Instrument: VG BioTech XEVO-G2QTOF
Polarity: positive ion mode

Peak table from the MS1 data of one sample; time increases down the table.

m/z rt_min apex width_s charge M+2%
130.047 8.14 1.5e2 2 - -
500.343 8.14 1.4e2 2 - -
498.325 8.14 1.1e2 2 - -
419.267 8.15 1.2e2 2 - -
160.098 8.15 1.1e2 2 - -
437.269 8.15 2.4e2 4 - -
283.172 8.15 1.6e2 2 - -
284.913 8.15 1.2e2 2 - -
185.153 8.15 1.1e2 2 - -
112.518 8.16 2.5e2 8 - -
165.985 8.16 1.5e2 4 - -
486.287 8.16 2.0e2 3 - -
156.991 8.16 1.4e2 1 - -
251.194 8.16 1.1e2 4 - -
163.037 8.16 2.5e2 1 - -
514.317 8.16 1.8e2 3 - -
453.266 8.17 2.6e2 2 - -
147.929 8.17 2.2e2 1 - -
142.125 8.17 2.1e2 1 - -
269.205 8.17 1.3e2 3 - -
470.285 8.17 1.1e2 5 - -
435.238 8.18 1.8e2 2 - -
163.041 8.18 1.3e2 2 - -
111.525 8.18 2.3e2 2 - -
91.505 8.18 2.2e2 1 - -
142.121 8.18 2.0e2 1 - -
169.085 8.18 2.0e2 2 - -
265.158 8.18 1.9e2 4 - -
233.195 8.19 1.2e2 2 - -
525.244 8.19 1.6e2 2 - -
171.149 8.19 1.5e2 2 - -
279.229 8.19 1.4e2 2 - -
158.962 8.20 3.6e2 15 - -
186.982 8.20 2.4e2 10 - -
491.220 8.20 2.2e2 3 - -
435.245 8.20 1.8e2 2 - -
213.186 8.20 1.2e2 5 - -
130.049 8.20 2.0e2 1 - -
295.226 8.20 2.4e2 2 - -
91.502 8.21 1.5e2 2 - -
101.070 8.21 1.2e2 3 - -
199.991 8.21 1.1e2 3 - -
102.034 8.22 1.8e2 4 - -
140.994 8.22 2.0e2 3 - -
110.019 8.24 3.6e2 9 - -
163.041 8.24 2.5e2 3 - -
279.234 8.24 2.3e2 3 - -
148.062 8.24 1.8e2 6 - -
94.044 8.24 1.6e2 3 - -
130.053 8.24 1.5e2 3 - -
223.988 8.25 1.3e2 2 - -
281.255 8.25 1.7e2 5 - -
251.201 8.25 1.6e2 5 - -
158.958 8.26 3.5e2 3 - -
285.179 8.26 1.8e2 2 - -
147.932 8.26 1.8e2 6 - -
225.193 8.26 1.1e2 2 - -
182.963 8.26 2.0e2 1 - -
195.995 8.26 1.3e2 4 - -
419.256 8.26 1.2e2 2 - -
265.160 8.26 1.1e2 2 - -
437.275 8.26 1.2e2 2 - -
171.101 8.27 2.4e2 1 - -
279.229 8.27 1.6e2 1 - -
293.206 8.27 2.2e2 2 - -
281.248 8.28 3.4e2 2 1 -
186.956 8.28 1.7e2 2 - -
139.993 8.28 1.5e2 1 - -
267.168 8.28 1.4e2 1 - -
160.096 8.28 1.2e2 6 - -
297.245 8.28 1.7e2 1 - -
156.986 8.28 1.7e2 7 - -
186.985 8.28 1.9e2 3 - -
163.035 8.28 1.8e2 2 - -
195.991 8.28 1.6e2 1 - -
293.213 8.29 3.6e2 4 - -
131.533 8.29 1.8e2 4 - -
279.234 8.29 1.9e2 1 - -
140.994 8.29 1.4e2 3 - -
111.118 8.30 2.5e2 1 - -
111.517 8.30 2.0e2 2 - -
114.017 8.30 1.7e2 1 - -
199.173 8.30 1.4e2 4 - -
130.049 8.31 1.8e2 1 - -
111.115 8.31 1.8e2 1 - -
251.194 8.31 1.4e2 2 - -
335.202 8.31 1.4e2 2 - -
269.213 8.31 1.2e2 4 - -
213.189 8.31 1.2e2 2 - -
158.983 8.31 1.1e2 3 - -
113.016 8.31 2.0e2 3 - -
154.990 8.31 1.1e2 1 - -
156.989 8.32 1.8e2 2 - -
188.962 8.32 1.4e2 2 - -
293.209 8.32 1.9e2 3 - -
195.993 8.32 2.2e2 1 1 -
199.169 8.33 2.0e2 1 - -
147.928 8.33 1.4e2 2 - -
153.124 8.33 1.1e2 2 - -
199.164 8.34 2.4e2 2 - -
279.228 8.34 2.3e2 4 - -
251.204 8.34 2.0e2 2 - -
188.956 8.34 1.8e2 2 - -
190.956 8.35 1.9e2 4 - -
156.992 8.35 1.8e2 1 - -
158.000 8.35 1.9e2 1 - -
293.205 8.36 1.5e2 3 - -
131.535 8.36 1.3e2 6 - -
142.123 8.36 3.0e2 3 - -
335.204 8.37 1.8e2 4 - -
224.162 8.37 3.3e2 5 - -
182.959 8.37 1.7e2 1 - -
280.241 8.37 1.7e2 2 - -
113.017 8.38 2.3e2 2 - -
353.270 8.38 2.0e2 2 - -
213.188 8.38 1.9e2 4 - -
130.963 8.38 1.2e2 2 - -
195.998 8.38 1.2e2 4 - -
297.245 8.38 2.9e2 2 - -
140.999 8.38 1.4e2 4 - -
130.048 8.39 2.2e2 3 - -
188.957 8.39 1.8e2 3 - -
160.096 8.39 1.4e2 7 - -
185.154 8.39 1.2e2 2 - -
128.105 8.39 1.2e2 6 - -
176.093 8.39 1.2e2 5 - -
335.193 8.39 2.0e2 4 - -
186.981 8.42 3.2e2 9 - -
186.955 8.42 1.4e2 3 - -
281.251 8.42 2.5e2 4 - -
169.086 8.42 1.4e2 3 - -
131.533 8.44 2.8e2 1 - -
224.164 8.45 2.3e2 2 - -
213.179 8.45 1.1e2 2 - -
147.932 8.45 1.8e2 4 - -
147.928 8.46 1.7e2 3 - -
163.038 8.46 2.7e2 8 - -
141.982 8.46 2.6e2 2 - -
224.167 8.46 2.0e2 2 - -
251.197 8.46 1.8e2 2 - -
225.181 8.46 1.3e2 2 - -
169.977 8.46 1.4e2 1 - -
143.960 8.46 1.4e2 1 - -
171.146 8.47 1.5e2 2 - -
297.241 8.47 2.8e2 5 - -
491.219 8.47 2.0e2 2 - -
417.237 8.47 2.0e2 2 - -
498.312 8.47 1.8e2 2 - -
227.197 8.47 1.8e2 3 - -
142.119 8.48 2.2e2 4 - -
435.254 8.48 2.4e2 3 - -
181.119 8.48 1.2e2 3 - -
185.988 8.48 1.2e2 1 - -
499.338 8.48 1.2e2 2 - -
130.047 8.48 1.1e2 1 - -
140.993 8.49 1.7e2 4 - -
131.530 8.49 1.4e2 2 - -
169.981 8.50 1.6e2 3 - -
113.017 8.50 2.3e2 3 - -
213.150 8.50 1.5e2 5 - -
140.997 8.50 1.5e2 3 - -
519.326 8.50 3.1e2 3 - -
335.202 8.50 1.8e2 2 - -
102.034 8.50 1.6e2 1 - -
130.050 8.51 1.5e2 7 - -
158.961 8.51 3.0e2 4 - -
190.961 8.51 1.3e2 3 - -
199.172 8.52 1.3e2 3 - -
128.107 8.52 1.2e2 2 - -
195.994 8.52 1.3e2 1 - -
435.258 8.52 1.2e2 1 - -
156.989 8.53 2.2e2 2 - -
102.032 8.53 1.2e2 2 - -
564.410 8.53 1.8e2 4 - -
91.505 8.54 2.9e2 1 - -
227.199 8.54 1.7e2 6 - -
169.087 8.54 1.2e2 3 - -
140.999 8.54 2.1e2 1 - -
281.243 8.54 1.9e2 3 - -
91.502 8.54 1.5e2 2 - -
165.983 8.54 1.4e2 2 - -
128.950 8.54 1.4e2 1 - -
188.960 8.54 1.6e2 2 - -
564.399 8.54 1.5e2 6 - -
335.199 8.54 1.2e2 5 - -
113.015 8.55 1.8e2 2 - -
182.962 8.55 1.4e2 1 - -
169.973 8.55 1.3e2 5 - -
329.251 8.55 1.2e2 1 - -
115.964 8.55 1.2e2 5 - -
223.988 8.55 2.3e2 1 - -
131.532 8.55 1.2e2 5 - -
176.089 8.55 1.2e2 6 - -
224.162 8.55 3.0e2 3 - -
149.929 8.56 1.6e2 5 - -
195.173 8.56 1.3e2 4 - -
224.165 8.59 2.3e2 2 - -
147.932 8.59 2.0e2 4 - -
171.149 8.59 1.6e2 3 - -
242.985 8.59 1.3e2 3 - -
